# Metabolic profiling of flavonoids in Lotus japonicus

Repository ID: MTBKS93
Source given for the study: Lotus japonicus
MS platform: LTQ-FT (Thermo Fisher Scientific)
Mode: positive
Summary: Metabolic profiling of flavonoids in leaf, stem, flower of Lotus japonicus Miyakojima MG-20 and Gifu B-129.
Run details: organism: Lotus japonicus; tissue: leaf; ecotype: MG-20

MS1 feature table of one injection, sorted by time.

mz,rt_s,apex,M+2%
1319.489,2985,1.6e4,-
1166.021,2985,1.4e4,-
272.191,2985,1.4e4,-
367.238,2985,5.7e3,-
1137.696,2985,5.6e3,-
1105.707,2985,5.5e3,-
405.714,2985,4.8e3,-
1146.710,2985,3.4e3,-
275.426,2989,3.6e3,-
551.855,2992,1.7e4,-
814.989,2992,7.5e3,-
374.550,2992,4.4e3,-
281.175,2992,4.0e3,-
561.868,2992,4.0e3,-
380.042,2992,3.6e3,-
405.459,2996,1.8e4,-
294.264,2996,1.6e4,-
280.920,2996,1.3e4,-
207.159,2996,6.0e3,-
223.479,3004,6.5e3,-
308.001,3019,1.2e4,-
1047.223,3026,6.7e3,-
270.139,3026,5.2e3,-
818.411,3030,1.5e4,-
235.179,3030,1.1e4,-
1146.754,3048,7.4e3,-
309.998,3065,1.5e4,-
308.000,3069,1.7e4,-
305.141,3069,5.3e3,-
405.203,3072,1.3e4,-
380.032,3072,8.7e3,-
813.992,3074,2.1e4,-
811.395,3074,1.4e4,-
821.405,3074,1.4e4,-
408.493,3074,1.1e4,-
812.967,3074,6.9e3,-
405.706,3074,5.9e3,-
811.894,3074,5.8e3,-
409.487,3074,5.2e3,-
407.495,3078,1.2e4,-
540.947,3078,1.2e4,-
818.958,3078,1.0e4,-
1141.656,3078,7.2e3,-
203.095,3078,5.9e3,-
841.348,3078,3.9e3,-
304.641,3081,2.0e4,-
235.180,3081,1.8e4,-
367.229,3081,8.7e3,-
1087.677,3081,8.3e3,-
480.984,3081,5.8e3,-
270.137,3081,3.9e3,-
814.964,3084,1.6e4,101
1118.678,3084,1.2e4,-
812.419,3084,1.2e4,-
304.638,3084,1.0e4,-
819.416,3084,1.0e4,-
559.362,3084,1.0e4,-
367.234,3084,9.3e3,-
408.488,3084,6.8e3,-
609.258,3084,5.4e3,-
559.856,3084,4.1e3,-
203.093,3084,3.4e3,-
612.806,3084,3.2e3,-
1362.259,3087,1.9e4,-
409.492,3087,7.5e3,-
1105.705,3087,7.4e3,-
270.140,3090,5.0e3,-
405.459,3094,2.0e4,-
275.424,3094,5.1e3,-
270.304,3094,5.0e3,-
275.428,3094,3.6e3,-
820.995,3094,3.4e3,-
304.642,3096,1.8e4,-
405.455,3096,1.1e4,-
408.495,3096,8.6e3,-
367.229,3096,8.6e3,-
810.376,3096,6.7e3,-
270.309,3096,2.8e3,-
550.841,3100,2.3e4,-
607.264,3100,7.8e3,-
854.986,3100,5.9e3,-
562.332,3100,4.0e3,-
270.138,3104,5.4e3,-
1125.680,3107,2.3e4,-
1362.761,3107,1.1e4,-
305.144,3107,6.5e3,-
270.141,3107,6.2e3,-
822.973,3107,6.1e3,-
406.495,3107,5.7e3,-
762.210,3107,4.9e3,-
275.425,3107,4.0e3,-
559.367,3107,3.9e3,-
420.689,3107,3.6e3,-
367.237,3110,7.9e3,-
1121.727,3110,4.4e3,-
308.000,3113,8.0e3,-
551.857,3113,6.4e3,-
817.963,3117,5.4e3,-
841.850,3117,5.1e3,-
407.996,3117,3.9e3,-
1123.632,3119,1.3e4,-
405.213,3119,1.1e4,-
562.341,3126,7.3e3,-
811.892,3126,5.1e3,-
1103.211,3133,4.4e3,-
407.998,3133,3.5e3,-
561.839,3137,8.2e3,-
842.875,3144,2.1e4,-
407.489,3144,6.7e3,-
810.874,3144,4.8e3,-
409.494,3147,4.9e3,-
841.348,3147,4.5e3,-
1087.678,3155,5.0e3,-
811.896,3155,4.0e3,-
551.856,3158,6.5e3,-
1124.634,3162,8.9e3,-
367.230,3162,7.1e3,-
405.459,3174,1.4e4,-
811.394,3177,9.3e3,-
406.497,3177,4.7e3,-
815.967,3183,5.7e3,-
1102.193,3183,3.9e3,-
854.983,3187,6.0e3,-
275.426,3191,2.6e3,-
367.571,3195,4.6e3,-
551.845,3195,4.5e3,-
270.141,3195,4.0e3,-
1101.749,3195,4.0e3,-
1141.652,3198,6.8e3,-
1126.682,3202,6.7e3,-
1217.547,3202,6.6e3,-
367.564,3202,4.5e3,-
405.713,3215,3.6e3,-
1101.523,3219,5.3e3,-
811.896,3222,3.2e3,-
861.981,3225,5.0e3,-
405.710,3232,5.8e3,-
821.406,3236,8.9e3,-
1118.676,3236,7.3e3,-
367.563,3236,4.6e3,-
408.493,3239,9.3e3,-
821.981,3239,7.3e3,-
409.491,3239,6.4e3,-
367.572,3239,4.6e3,-
561.844,3239,3.9e3,-
304.641,3243,7.9e3,-
1103.213,3243,3.0e3,-
405.458,3253,1.0e4,-
815.967,3257,4.6e3,-
367.564,3257,4.2e3,-
235.180,3261,7.4e3,-
818.912,3268,1.2e4,-
610.270,3271,5.9e3,-
1163.613,3275,9.9e3,-
551.342,3275,8.7e3,-
1101.622,3275,7.2e3,-
1224.628,3279,5.7e3,-
405.210,3283,1.0e4,-
367.566,3283,4.5e3,-
270.141,3283,3.6e3,-
367.235,3290,3.8e3,-
550.851,3297,1.5e4,-
612.818,3301,7.7e3,-
304.642,3305,5.0e3,-
1141.651,3315,6.3e3,-
551.341,3319,5.7e3,-
367.229,3326,4.0e3,-
818.411,3330,9.9e3,-
561.829,3337,3.9e3,-
909.912,3341,4.9e3,-
235.180,3344,5.8e3,-
815.964,3344,3.6e3,-
1102.624,3351,3.5e3,-
1361.756,3362,1.7e4,-
550.840,3362,8.6e3,-
812.416,3370,7.3e3,-
407.497,3384,4.7e3,-
